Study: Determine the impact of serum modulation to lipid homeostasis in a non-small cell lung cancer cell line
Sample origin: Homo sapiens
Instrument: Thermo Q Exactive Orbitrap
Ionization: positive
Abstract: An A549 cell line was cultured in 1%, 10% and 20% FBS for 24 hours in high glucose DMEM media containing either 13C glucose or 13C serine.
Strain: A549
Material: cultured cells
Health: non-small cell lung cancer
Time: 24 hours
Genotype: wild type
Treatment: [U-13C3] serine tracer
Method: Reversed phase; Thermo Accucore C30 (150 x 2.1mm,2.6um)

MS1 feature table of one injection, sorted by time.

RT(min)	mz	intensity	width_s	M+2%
15.80	626.215	1.7e5	18	24
15.83	447.346	1.4e5	52	-
15.84	649.401	3.4e5	7	-
15.84	862.558	8.5e4	16	-
15.85	752.522	6.4e5	10	9
15.85	687.542	1.1e5	12	-
15.86	477.466	1.1e5	9	-
15.95	496.508	4.5e5	6	-
15.95	479.482	4.0e5	8	-
15.95	501.463	1.0e5	9	-
15.97	791.307	4.1e5	6	-
15.97	636.496	1.9e5	14	-
15.97	774.280	1.9e5	6	-
15.97	823.296	1.9e5	13	-
15.97	796.261	9.5e4	6	-
16.00	683.530	9.8e4	10	-
16.01	647.421	5.0e5	6	7
16.01	717.553	2.9e5	7	-
16.01	283.069	2.5e5	182	-
16.01	703.408	8.7e4	5	-
16.02	828.553	2.3e5	11	-
16.02	758.285	9.3e4	6	-
16.03	793.322	9.2e4	6	-
16.04	566.455	2.6e5	13	-
16.07	662.511	2.2e5	22	-
16.07	509.492	1.0e5	9	-
16.08	750.563	6.4e5	9	-
16.08	566.552	2.4e5	8	-
16.08	549.524	1.4e5	8	-
16.09	888.574	2.2e5	6	18
16.09	531.474	1.9e5	7	-
16.09	690.506	1.6e5	31	-
16.10	526.519	2.9e5	8	-
16.11	751.567	2.6e5	9	-
16.12	812.542	3.0e5	7	14
16.12	817.497	1.0e5	7	-
16.13	855.572	1.8e5	8	-
16.13	704.511	9.5e4	15	-
16.17	712.526	5.0e5	11	-
16.17	854.569	3.2e5	10	-
16.18	485.339	1.2e5	6	-
16.18	464.409	9.9e4	6	-
16.19	668.464	1.7e5	8	-
16.19	492.440	8.9e4	7	-
16.20	736.490	1.4e5	5	-
16.20	579.534	9.4e4	8	-
16.20	807.557	2.6e5	26	-
16.20	722.533	9.3e4	8	-
16.21	878.569	2.8e5	8	24
16.21	340.357	2.6e5	8	-
16.21	596.560	1.4e5	8	-
16.21	512.466	1.1e5	9	-
16.23	756.553	1.3e5	10	-
16.24	385.273	2.0e5	8	-
16.24	777.582	1.5e5	9	-
16.24	663.514	1.0e5	22	-
16.24	822.535	9.6e4	7	-
16.25	843.513	4.1e5	9	18
16.25	339.289	2.0e5	9	-
16.25	865.495	2.0e5	8	-
16.26	774.280	6.0e5	6	-
16.26	776.296	4.3e5	5	-
16.26	796.261	3.0e5	6	-
16.26	758.284	2.4e5	6	-
16.26	798.278	2.0e5	5	-
16.27	776.579	3.1e5	9	-
16.27	821.531	1.6e5	7	-
16.27	830.552	1.4e5	17	-
16.27	755.483	9.3e4	9	-
16.30	729.524	4.8e5	27	-
16.30	800.519	1.5e5	15	-
16.30	804.609	1.3e5	9	-
16.31	1379.782	2.6e5	7	-
16.32	711.875	1.5e5	6	-
16.32	716.461	1.1e5	9	-
16.34	1378.779	3.8e5	6	-
16.35	1356.797	1.7e5	7	64
16.35	688.527	1.4e5	12	-
16.35	712.878	9.5e4	5	-
16.35	758.446	8.5e4	10	-
16.36	750.563	4.3e5	10	-
16.39	738.484	1.3e5	5	-
16.40	744.259	2.7e5	14	-
16.42	1153.718	1.7e5	7	50
16.42	1176.702	8.9e4	6	-
16.43	516.425	3.2e5	21	-
16.43	864.573	1.8e5	6	-
16.43	1170.745	1.4e5	7	47
16.43	791.526	8.8e4	9	-
16.44	739.514	1.0e5	11	-
16.44	630.331	9.3e4	73	-
16.45	826.535	2.6e5	15	-
16.45	540.534	9.9e4	7	-
16.46	766.537	4.1e5	9	15
16.46	795.548	2.5e5	11	-
16.46	876.550	1.4e5	6	-
16.46	781.498	1.3e5	9	-
16.46	1175.700	1.2e5	7	-
16.46	521.381	1.2e5	21	-
16.47	709.607	1.9e5	7	-
16.47	517.429	1.0e5	19	-
16.49	794.490	1.1e5	23	-
16.50	742.477	1.8e5	19	-
16.50	388.354	1.7e5	17	-
16.50	744.561	9.6e4	17	-
16.51	891.299	1.0e5	6	-
16.52	635.483	1.5e5	12	-
16.52	791.591	1.1e5	69	-
16.53	696.544	8.5e4	13	-
16.54	840.573	1.3e5	11	-
16.55	624.591	1.3e5	20	-
16.56	650.511	4.5e5	12	-
16.56	540.503	3.6e5	6	-
16.56	734.497	1.7e5	6	-
16.56	821.564	1.3e5	15	-
16.56	569.361	1.1e5	9	-
16.57	729.543	5.3e5	7	-
16.57	634.479	4.4e5	12	-
16.57	743.480	8.5e4	19	-
16.58	880.584	6.0e5	9	22
16.58	642.627	1.1e5	16	-
16.59	776.518	3.5e5	10	-
16.61	553.389	5.3e5	16	-
16.61	811.481	1.1e5	20	-
16.62	760.200	6.3e5	16	44
16.62	735.570	1.1e5	12	-
16.62	694.479	8.9e4	8	-
16.63	708.552	3.0e5	23	-
16.63	763.274	9.8e4	5	-
16.64	362.338	1.2e5	8	-
16.65	707.529	4.9e5	19	-
16.65	762.505	2.5e5	7	31
16.65	564.429	1.8e5	13	-
16.65	784.462	1.3e5	19	-
16.65	411.093	9.3e4	134	-
16.67	662.474	1.2e5	8	-
16.68	720.553	4.9e5	11	14
16.68	676.527	3.4e5	12	-
16.68	794.553	2.2e5	15	-
16.68	709.556	1.3e5	17	-
16.70	714.541	1.1e5	12	-
16.71	1375.840	1.9e5	7	63
16.72	700.233	2.0e5	11	-
16.72	699.540	1.2e5	9	-
16.73	758.284	1.6e5	5	-
16.74	776.295	4.9e5	5	-
16.74	608.464	4.4e5	9	11
16.74	798.277	3.4e5	5	-
16.74	793.322	1.6e5	6	-
16.74	701.234	1.5e5	10	-
16.74	569.382	1.2e5	16	-
16.75	791.306	4.0e5	6	-
16.75	750.504	1.3e5	12	-
16.75	891.299	1.2e5	5	-
16.76	877.633	7.4e5	6	14
16.76	774.279	5.1e5	5	-
16.76	796.261	2.6e5	6	-
16.76	513.536	1.6e5	5	-
16.76	923.289	1.6e5	13	-
16.76	837.639	1.4e5	5	-
16.76	680.523	9.4e4	17	-
16.76	520.394	8.7e4	53	-
16.77	716.521	4.2e5	35	-
16.77	743.540	2.1e5	20	-
16.77	630.330	9.2e4	21	-
16.77	820.505	8.9e4	28	-
16.78	854.645	1.4e5	5	-
16.78	712.490	2.2e5	7	-
16.79	688.490	3.8e5	8	32
16.79	397.146	3.5e5	237	-
16.80	852.553	1.7e5	14	-
16.80	810.477	1.5e5	20	-
16.81	742.536	4.3e5	23	-
16.81	734.549	1.2e5	27	-
16.81	575.501	1.1e5	26	-
16.82	762.541	1.5e5	10	-
16.82	721.584	1.0e5	6	-
16.83	663.416	4.2e5	6	-
16.85	876.558	5.9e5	6	41
16.85	769.497	1.1e5	21	-
16.86	599.503	1.9e5	6	-
16.86	372.099	1.6e5	362	-
16.86	840.573	1.4e5	6	-
16.86	859.592	1.1e5	10	-
16.87	793.556	3.2e5	15	-
16.87	881.514	1.6e5	6	-
16.88	782.469	8.6e4	4	-
16.89	760.487	1.8e5	7	-
16.89	906.600	1.4e5	8	-
16.90	792.552	7.0e5	16	-
16.90	741.516	9.3e4	6	-
16.93	341.108	5.6e5	216	-
16.93	625.518	3.5e5	8	-
16.93	329.156	1.6e5	257	-
16.93	929.511	1.2e5	10	-
16.93	329.210	9.4e4	59	-
16.94	907.529	3.1e5	8	-
16.94	632.276	1.7e5	5	-
16.95	714.504	5.2e5	15	-
16.95	503.106	3.1e5	17	-
16.95	885.547	1.7e5	8	-
16.95	326.128	1.5e5	202	-
16.95	649.302	1.4e5	5	-
16.97	586.437	5.7e5	5	-
16.97	519.138	2.8e5	19	-
16.97	662.510	2.2e5	12	-
16.98	322.077	1.7e5	373	-
16.98	876.288	8.7e4	4	-
16.99	719.568	2.5e5	6	-
16.99	891.300	2.4e5	5	-
16.99	715.507	2.1e5	15	-
17.00	874.273	1.2e5	5	-
17.00	299.200	1.0e5	37	-
17.00	689.494	9.6e4	8	-
17.00	610.576	9.5e4	17	-
17.00	814.537	9.0e4	17	-
17.01	818.508	2.1e5	9	-
17.01	870.521	1.2e5	7	-
17.02	860.493	1.7e5	8	-
17.03	232.075	1.5e5	158	-
17.03	720.496	1.5e5	8	-
17.03	737.506	1.3e5	18	-
17.03	887.511	1.3e5	8	-
17.04	788.522	9.7e4	18	-
17.05	640.586	3.1e5	10	-
17.05	819.510	9.3e4	12	-
17.06	522.506	1.0e5	39	-
17.06	721.498	9.1e4	6	-
17.07	513.536	1.8e5	6	-
17.07	692.593	1.4e5	6	-
17.07	736.584	1.4e5	5	-
17.07	810.599	9.4e4	7	-
17.07	505.103	8.7e4	16	-
17.08	675.588	4.6e5	6	-
17.08	748.583	1.3e5	24	-
17.08	714.574	9.8e4	5	-
17.09	281.050	1.6e5	77	-
17.09	845.529	1.1e5	8	-
17.09	415.036	1.1e5	27	-
17.10	738.541	3.3e5	12	-
17.10	721.546	2.5e5	21	-
17.10	798.278	1.9e5	6	-
17.10	342.107	1.1e5	47	-
17.10	406.138	1.1e5	213	-
17.11	840.573	2.2e5	6	-
17.11	341.099	1.8e5	132	-
17.11	776.296	1.7e5	6	-
17.11	429.088	1.3e5	306	-
17.11	367.268	1.3e5	22	-
17.11	380.240	1.1e5	101	-
17.11	249.133	1.0e5	282	-
17.12	519.513	1.3e5	8	-
17.12	844.524	9.7e4	10	-
17.12	341.304	9.6e4	7	-
17.13	686.508	1.8e5	11	-
17.14	708.553	7.3e5	11	10
17.14	818.277	2.3e5	10	63
17.14	841.577	1.1e5	8	-
17.14	778.594	8.7e4	10	-
17.15	371.101	6.7e5	400	-
17.15	792.537	1.2e5	8	-
17.15	791.539	1.1e5	14	-
17.15	776.522	8.9e4	7	-
17.16	866.589	8.6e4	5	-
17.18	1194.815	6.8e5	9	36
17.18	810.575	6.2e5	11	-
17.18	538.555	4.8e5	8	-
17.18	760.487	3.5e5	6	47
17.18	521.528	3.4e5	8	-
17.18	597.486	1.8e5	6	-
17.18	708.495	1.6e5	6	-
17.18	831.554	1.3e5	15	-
17.19	722.567	4.4e5	26	-
17.19	607.390	4.1e5	6	-
17.19	624.416	2.8e5	6	-
17.19	742.520	1.2e5	7	-
17.19	543.511	9.0e4	7	-
17.20	782.469	1.5e5	6	42
17.20	591.571	8.5e4	10	-
17.22	261.087	3.2e5	182	-
17.22	608.597	1.9e5	10	-
17.23	417.227	4.7e5	287	-
17.23	688.527	3.4e5	24	-
17.23	250.086	1.4e5	155	-
17.24	778.573	1.2e5	11	-
17.25	808.486	1.9e5	8	33
17.25	551.539	1.3e5	7	-
17.25	333.299	8.9e4	278	-
17.26	786.503	5.5e5	7	42
17.26	466.534	4.2e5	7	-
17.26	297.082	3.9e5	271	-
17.26	568.565	3.2e5	8	-
17.26	573.521	1.7e5	6	-
17.26	638.607	1.5e5	10	-
17.26	254.161	1.2e5	169	-
17.26	343.295	1.2e5	39	-
17.26	269.189	1.1e5	67	-
17.26	586.437	9.5e4	6	-
17.26	625.518	8.6e4	5	-
17.27	223.063	4.6e5	330	-
17.27	623.502	2.5e5	9	-
17.27	816.550	2.4e5	12	-
17.27	845.589	2.0e5	6	-
17.27	908.614	1.7e5	17	-
17.27	712.525	1.7e5	13	-
17.27	793.576	1.6e5	12	-
17.27	541.290	1.1e5	30	-
17.27	880.581	8.6e4	8	-
17.28	750.563	2.7e5	9	-
17.28	315.195	1.1e5	92	-
17.28	468.388	1.0e5	35	-
17.28	339.288	9.3e4	11	-
17.28	560.467	8.9e4	34	-
17.28	621.581	8.6e4	6	-
17.29	512.415	1.2e5	17	-
17.29	350.326	9.7e4	736	-
17.30	693.580	1.8e5	7	-
17.30	698.502	1.1e5	6	-
17.31	691.573	3.8e5	9	-
17.31	702.506	2.1e5	9	-
17.31	540.502	1.8e5	7	-
17.31	862.624	1.2e5	4	-
17.31	477.477	1.1e5	32	-
17.31	844.223	8.8e4	36	-
17.31	512.378	8.5e4	17	-
17.32	697.499	3.0e5	7	-
17.32	790.588	2.0e5	199	-
17.32	768.493	1.7e5	8	-
17.32	417.729	1.7e5	200	-
17.32	677.530	1.0e5	6	-
17.32	505.508	9.9e4	43	-
17.32	713.529	8.8e4	9	-
17.33	740.556	7.1e5	10	16
17.33	794.508	1.4e5	11	-
17.33	698.358	9.7e4	67	-
17.33	397.236	9.5e4	14	-
17.34	834.217	5.8e5	14	47
17.34	389.111	2.1e5	257	-
17.34	810.532	1.8e5	4	-
17.34	904.588	1.6e5	9	-
17.34	322.174	1.1e5	33	-
17.34	842.561	1.1e5	6	-
17.34	630.331	1.0e5	34	-
17.35	714.541	5.5e5	19	-
17.35	493.471	5.2e5	36	-
17.35	783.512	3.7e5	7	-
17.35	736.584	1.8e5	11	-
17.35	672.488	1.8e5	49	-
17.35	890.573	1.7e5	6	-
17.35	778.056	1.6e5	7	-
17.35	371.325	1.3e5	29	-
17.35	338.144	1.2e5	63	-
17.35	896.536	1.1e5	7	-
17.35	746.511	1.0e5	16	-
17.35	285.100	9.0e4	124	-
17.35	491.373	8.7e4	10	-
17.36	766.573	7.5e5	7	-
17.36	793.540	5.5e5	9	-
17.36	844.522	5.0e5	9	-
17.36	776.557	3.0e5	6	-
17.36	1009.826	1.8e5	7	-
17.36	644.493	1.0e5	3	-
17.36	538.285	9.5e4	7	-
17.36	465.215	8.8e4	94	-
17.37	726.055	5.5e5	7	-
17.37	1077.339	4.5e5	5	-
17.37	767.063	2.3e5	6	-
17.37	763.521	1.4e5	28	-
17.37	981.794	1.2e5	4	-
17.37	588.315	1.2e5	11	-
17.37	695.629	1.1e5	9	-
17.38	830.554	5.3e5	10	-
17.38	766.059	2.3e5	7	-
17.38	753.559	2.0e5	8	-
17.38	1129.841	1.6e5	5	-
17.38	909.618	1.4e5	15	-
17.38	787.526	1.2e5	3	-
17.38	1130.344	1.1e5	3	-
17.38	429.372	9.8e4	10	-
17.39	755.538	2.6e5	5	-
17.39	675.507	2.2e5	8	-
17.39	687.570	1.4e5	6	-
17.39	1128.334	1.4e5	4	-
17.39	600.467	1.2e5	31	-
17.39	775.250	1.2e5	7	-
17.39	763.411	1.2e5	6	-
17.39	602.446	1.2e5	10	-
17.40	714.561	4.5e5	5	-
17.40	685.565	3.4e5	6	-
17.40	759.220	2.9e5	42	-
17.40	789.535	1.8e5	9	-
17.40	717.548	1.7e5	3	-
17.40	276.950	1.6e5	7	-
17.40	963.653	1.2e5	5	-
17.40	484.347	1.1e5	106	-
17.40	724.027	1.0e5	2	-
17.40	611.501	9.8e4	4	-
17.41	1077.842	5.5e5	5	-
17.41	1076.838	3.5e5	5	-
17.41	768.043	2.6e5	7	-
